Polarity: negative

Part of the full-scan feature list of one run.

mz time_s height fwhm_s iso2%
305.779 505 4.4e1 7 -
300.783 507 3.0e1 18 -
190.884 508 3.0e1 35 -
429.782 510 2.9e1 10 -
301.776 511 2.8e1 20 -
302.782 517 5.1e1 14 -
240.858 517 3.5e1 23 -
340.846 520 2.8e1 16 -
102.931 522 3.0e1 18 -
308.772 524 4.2e1 40 -
270.855 525 3.2e1 16 -
143.893 527 3.4e1 88 -
305.776 529 4.1e1 14 -
300.784 530 3.5e1 7 -
305.778 536 4.0e1 11 -
530.074 538 3.5e1 6 -
143.891 538 3.0e1 10 -
146.893 540 5.7e1 29 -
634.994 543 5.1e1 13 -
636.995 543 4.5e1 8 -
530.068 544 5.0e1 14 -
531.050 544 3.2e1 13 -
242.857 546 3.3e1 11 -
305.771 547 3.7e1 14 -
200.883 547 3.3e1 8 -
240.863 547 3.1e1 14 -
143.893 548 3.1e1 26 -
308.768 549 3.4e1 5 -
200.886 552 4.3e1 33 -
140.895 552 3.4e1 80 -
302.777 554 4.6e1 29 -
146.894 554 4.2e1 7 -
306.772 555 4.3e1 10 -
174.859 558 2.8e1 14 -
140.894 559 3.0e1 13 -
270.859 562 3.2e1 9 -
102.933 562 2.9e1 12 -
306.776 567 4.5e1 32 -
270.855 567 3.3e1 10 -
260.811 569 3.0e1 9 -
